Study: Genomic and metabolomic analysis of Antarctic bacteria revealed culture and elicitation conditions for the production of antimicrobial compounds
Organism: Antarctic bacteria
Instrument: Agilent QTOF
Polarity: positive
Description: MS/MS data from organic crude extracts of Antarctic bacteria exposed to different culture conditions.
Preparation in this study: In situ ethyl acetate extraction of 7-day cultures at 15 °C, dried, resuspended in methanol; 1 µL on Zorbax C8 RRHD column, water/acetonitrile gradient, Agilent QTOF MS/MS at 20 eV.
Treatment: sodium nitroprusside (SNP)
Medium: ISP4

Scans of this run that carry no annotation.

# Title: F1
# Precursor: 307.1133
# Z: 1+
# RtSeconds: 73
53.037 <100>;
70.937 <36>;
91.053 <14>;
92.045 <25>;
103.052 <24>;
107.049 <19>;
115.053 <16>;
138.054 <38>;
140.046 <42>;
158.078 <28>;
171.051 <74>;
198.180 <5>;
257.125 <8>

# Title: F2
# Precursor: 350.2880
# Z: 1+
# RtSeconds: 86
55.037 <10>;
55.048 <37>;
57.061 <16>;
58.058 <5>;
59.003 <6>;
68.041 <5>;
70.056 <100>;
71.041 <4>;
77.029 <6>;
78.033 <6>;
84.069 <9>;
85.047 <7>;
85.057 <10>;
91.045 <14>;
115.038 <16>;
118.038 <13>;
118.058 <9>;
129.048 <10>;
142.060 <6>;
167.050 <11>;
169.058 <11>;
170.053 <6>;
184.086 <11>;
189.965 <10>;
201.904 <9>;
247.242 <20>

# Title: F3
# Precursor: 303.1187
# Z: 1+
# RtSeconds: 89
67.051 <38>;
77.035 <27>;
79.052 <65>;
82.065 <61>;
91.053 <73>;
94.061 <62>;
100.948 <84>;
103.055 <25>;
108.937 <62>;
115.051 <27>;
117.062 <21>;
118.057 <40>;
121.082 <51>;
122.058 <18>;
135.067 <50>;
141.069 <42>;
151.049 <100>;
157.087 <32>;
167.076 <20>;
240.066 <16>;
259.121 <88>

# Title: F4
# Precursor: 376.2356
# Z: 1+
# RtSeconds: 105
77.035 <20>;
91.056 <37>;
116.048 <45>;
117.053 <20>;
127.050 <30>;
143.069 <39>;
144.078 <31>;
152.059 <20>;
155.080 <18>;
177.071 <20>;
179.067 <18>;
181.080 <20>;
192.063 <19>;
193.085 <30>;
194.093 <62>;
203.071 <28>;
204.078 <100>;
205.080 <32>;
206.082 <20>;
207.093 <18>;
208.098 <37>;
219.088 <44>;
221.104 <67>;
228.076 <29>;
230.091 <36>;
231.086 <25>;
233.093 <28>;
249.102 <23>

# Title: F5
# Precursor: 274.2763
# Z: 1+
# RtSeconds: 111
55.034 <29>;
55.048 <51>;
57.064 <100>;
67.045 <52>;
70.060 <66>;
77.028 <40>;
79.044 <39>;
80.050 <19>;
117.054 <11>;
119.064 <5>;
130.892 <16>;
152.027 <35>;
189.048 <24>;
219.076 <20>;
219.095 <9>

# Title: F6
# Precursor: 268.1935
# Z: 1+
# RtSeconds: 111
51.017 <20>;
63.015 <7>;
65.030 <15>;
66.038 <30>;
77.030 <52>;
78.033 <11>;
80.040 <16>;
91.043 <48>;
92.045 <9>;
93.045 <13>;
106.052 <11>;
107.048 <19>;
115.039 <8>;
117.044 <25>;
118.052 <58>;
119.054 <9>;
128.046 <30>;
129.053 <28>;
139.037 <8>;
140.043 <8>;
141.053 <10>;
166.044 <20>;
167.054 <100>;
168.060 <75>;
169.065 <11>;
182.072 <12>;
183.065 <7>;
195.066 <8>

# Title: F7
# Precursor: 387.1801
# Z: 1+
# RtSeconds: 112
77.030 <39>;
79.044 <53>;
80.048 <5>;
103.041 <27>;
105.058 <100>;
106.060 <16>

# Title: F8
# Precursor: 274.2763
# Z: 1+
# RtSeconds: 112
53.030 <14>;
55.035 <15>;
55.048 <52>;
57.064 <62>;
68.044 <8>;
70.059 <100>

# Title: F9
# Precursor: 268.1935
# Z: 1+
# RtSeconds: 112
51.018 <15>;
65.031 <35>;
66.041 <22>;
70.096 <10>;
77.031 <93>;
91.030 <22>;
91.045 <80>;
92.038 <20>;
93.050 <15>;
104.038 <11>;
106.051 <11>;
107.050 <26>;
115.043 <18>;
117.048 <33>;
118.052 <100>;
127.042 <32>;
128.048 <32>;
129.053 <27>;
139.035 <17>;
154.043 <16>;
155.054 <14>;
156.062 <12>;
166.048 <34>;
167.054 <98>;
168.061 <63>;
169.067 <20>;
181.056 <16>;
183.068 <21>

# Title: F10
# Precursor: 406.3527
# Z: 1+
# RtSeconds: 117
55.048 <11>;
56.042 <11>;
57.063 <53>;
58.058 <35>;
59.064 <7>;
70.058 <100>;
71.061 <4>;
88.064 <16>;
140.031 <6>

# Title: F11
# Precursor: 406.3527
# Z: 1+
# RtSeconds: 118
55.047 <17>;
57.063 <43>;
58.058 <15>;
68.041 <5>;
70.057 <100>;
71.058 <13>;
71.080 <6>;
84.068 <7>;
86.085 <8>;
88.065 <10>

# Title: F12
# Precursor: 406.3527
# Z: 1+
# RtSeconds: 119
57.063 <100>;
58.058 <37>;
68.040 <5>;
70.057 <85>;
72.062 <6>;
82.050 <7>;
84.073 <20>;
88.065 <20>;
89.066 <5>;
102.081 <7>

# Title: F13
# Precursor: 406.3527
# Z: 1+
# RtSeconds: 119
55.049 <14>;
56.043 <8>;
57.062 <62>;
58.058 <5>;
68.041 <4>;
70.056 <100>;
71.057 <7>;
77.032 <7>;
84.072 <8>;
86.084 <9>;
88.063 <10>;
102.077 <7>;
131.058 <8>;
208.071 <10>

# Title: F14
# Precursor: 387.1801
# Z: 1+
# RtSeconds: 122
77.030 <39>;
79.045 <35>;
91.043 <6>;
103.042 <16>;
105.058 <100>

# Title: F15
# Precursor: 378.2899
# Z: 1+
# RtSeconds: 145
55.053 <45>;
65.039 <5>;
80.051 <5>;
92.051 <13>;
93.057 <29>;
107.061 <26>;
108.066 <10>;
117.042 <5>;
118.056 <5>;
119.059 <9>;
128.054 <5>;
156.077 <6>;
166.067 <6>;
167.072 <100>;
168.078 <48>;
169.083 <17>;
170.089 <6>;
183.095 <9>;
184.097 <46>;
185.102 <13>;
195.090 <14>;
210.105 <8>;
211.106 <6>

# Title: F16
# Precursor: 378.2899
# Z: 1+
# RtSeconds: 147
55.054 <63>;
80.047 <5>;
81.056 <5>;
90.033 <4>;
92.047 <7>;
93.055 <38>;
107.059 <49>;
108.064 <11>;
118.056 <4>;
119.059 <7>;
130.063 <7>;
144.081 <4>;
166.062 <12>;
167.072 <100>;
168.080 <64>;
169.083 <12>;
170.078 <6>;
182.096 <5>;
183.093 <11>;
184.098 <53>;
185.100 <8>;
186.102 <5>;
194.083 <6>;
195.088 <12>;
210.099 <8>

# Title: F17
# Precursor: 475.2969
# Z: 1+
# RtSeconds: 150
57.080 <100>;
58.083 <4>;
77.052 <35>;
91.069 <14>;
95.064 <15>;
152.089 <8>;
153.095 <15>;
175.047 <5>;
251.092 <10>

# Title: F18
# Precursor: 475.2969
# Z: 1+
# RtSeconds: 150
57.079 <100>;
77.051 <33>;
91.069 <9>;
95.061 <6>;
152.085 <7>;
153.093 <10>;
175.045 <7>;
251.088 <19>;
252.094 <4>

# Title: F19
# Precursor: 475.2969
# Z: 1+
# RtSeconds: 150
57.079 <100>;
58.081 <4>;
77.051 <47>;
78.057 <5>;
91.069 <17>;
95.064 <11>;
105.087 <4>;
147.140 <7>;
152.084 <4>;
153.093 <26>;
154.094 <4>;
157.029 <5>;
175.044 <7>;
208.127 <4>;
233.073 <6>;
251.086 <26>

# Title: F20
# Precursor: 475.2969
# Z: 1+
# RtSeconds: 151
55.064 <7>;
57.080 <100>;
58.083 <5>;
65.048 <5>;
77.051 <30>;
91.071 <8>;
92.073 <6>;
95.066 <17>;
105.087 <9>;
117.090 <7>;
147.143 <6>;
151.081 <4>;
153.099 <12>;
251.095 <20>

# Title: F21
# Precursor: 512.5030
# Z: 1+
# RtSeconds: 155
55.032 <23>;
57.046 <100>;
58.050 <8>;
60.020 <5>;
70.036 <71>;
71.056 <35>;
72.058 <9>;
72.996 <9>;
85.065 <7>;
86.023 <4>;
88.040 <16>;
95.049 <8>;
102.049 <34>;
110.047 <5>;
130.018 <6>;
209.014 <4>;
283.148 <7>

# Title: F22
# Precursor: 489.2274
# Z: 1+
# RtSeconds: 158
77.030 <11>;
79.045 <14>;
91.043 <9>;
103.043 <6>;
105.058 <100>;
106.061 <8>;
119.036 <5>

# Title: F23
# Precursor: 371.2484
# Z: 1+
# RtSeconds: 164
157.088 <17>;
158.096 <5>;
182.097 <5>;
184.112 <13>;
198.126 <4>;
325.167 <11>;
339.185 <100>;
340.189 <35>

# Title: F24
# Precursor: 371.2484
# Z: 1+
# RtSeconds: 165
77.039 <5>;
157.087 <13>;
158.096 <5>;
182.094 <9>;
184.111 <20>;
325.167 <9>;
339.185 <100>;
340.186 <41>;
341.182 <5>;
341.197 <6>

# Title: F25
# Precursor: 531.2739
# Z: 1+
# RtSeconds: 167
79.054 <8>;
91.053 <21>;
104.061 <7>;
105.070 <4>;
117.069 <4>;
119.085 <100>;
120.088 <13>;
133.065 <9>

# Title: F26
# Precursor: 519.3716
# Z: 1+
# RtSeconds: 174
55.052 <5>;
57.070 <100>;
58.073 <9>;
77.038 <6>;
91.053 <6>;
95.049 <6>;
105.071 <5>;
156.020 <29>;
174.031 <9>;
250.061 <65>;
251.066 <12>

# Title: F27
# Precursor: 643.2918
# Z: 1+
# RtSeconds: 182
69.081 <49>;
83.062 <100>;
109.120 <19>;
133.098 <25>;
152.096 <22>;
182.129 <20>;
188.175 <23>;
195.119 <22>;
198.156 <27>;
231.148 <46>;
263.158 <14>;
286.187 <49>;
287.199 <40>;
297.171 <53>;
324.377 <30>;
354.413 <9>;
478.399 <25>;
480.327 <43>

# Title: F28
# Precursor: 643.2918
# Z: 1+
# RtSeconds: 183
57.081 <44>;
70.075 <80>;
93.081 <26>;
102.107 <100>;
109.091 <10>;
174.159 <41>;
211.158 <84>;
225.179 <25>;
306.249 <95>;
331.397 <94>;
341.239 <21>;
374.253 <40>;
457.332 <21>;
475.351 <5>;
572.353 <33>

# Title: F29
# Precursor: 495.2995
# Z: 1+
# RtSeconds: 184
56.047 <53>;
70.066 <20>;
88.072 <100>;
102.095 <47>;
122.058 <56>;
203.139 <55>;
223.100 <17>;
234.123 <16>;
257.117 <19>;
280.208 <43>;
293.206 <5>

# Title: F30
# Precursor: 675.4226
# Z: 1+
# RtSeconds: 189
83.046 <34>;
91.020 <7>;
91.052 <74>;
93.067 <26>;
106.070 <43>;
107.084 <24>;
112.043 <71>;
119.084 <100>;
129.072 <39>;
133.102 <32>;
133.116 <13>;
174.123 <56>;
174.137 <58>;
192.083 <4>;
221.100 <22>;
287.290 <40>;
343.218 <27>;
378.161 <21>;
441.234 <12>;
536.882 <33>

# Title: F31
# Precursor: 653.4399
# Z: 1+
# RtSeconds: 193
79.053 <12>;
105.069 <100>;
106.072 <11>;
119.085 <4>

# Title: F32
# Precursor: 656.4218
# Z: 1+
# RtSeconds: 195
57.070 <100>;
58.073 <6>;
77.038 <7>;
147.113 <4>;
233.035 <6>;
293.071 <44>;
294.072 <9>;
349.138 <9>;
387.113 <55>;
388.115 <21>;
389.126 <4>;
443.174 <12>

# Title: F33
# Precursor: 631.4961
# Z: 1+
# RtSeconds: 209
57.070 <100>;
147.119 <5>;
156.014 <4>;
170.034 <14>;
184.053 <5>;
212.081 <8>;
226.096 <5>;
227.099 <6>;
240.126 <4>;
250.061 <61>;
251.067 <8>;
282.162 <4>;
289.097 <4>;
306.124 <55>;
307.127 <9>;
362.185 <34>;
363.192 <5>;
418.256 <7>

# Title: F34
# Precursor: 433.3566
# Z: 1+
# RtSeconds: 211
104.047 <17>;
106.064 <21>;
116.047 <10>;
117.053 <8>;
128.048 <8>;
143.057 <15>;
143.079 <6>;
177.069 <6>;
178.070 <13>;
180.078 <9>;
192.075 <5>;
193.088 <8>;
194.100 <8>;
204.083 <36>;
205.085 <17>;
206.090 <14>;
207.088 <18>;
208.099 <61>;
209.102 <17>;
210.091 <5>;
216.046 <8>;
219.090 <6>;
220.097 <21>;
221.105 <100>;
222.108 <20>;
235.120 <6>;
258.093 <5>;
427.304 <6>
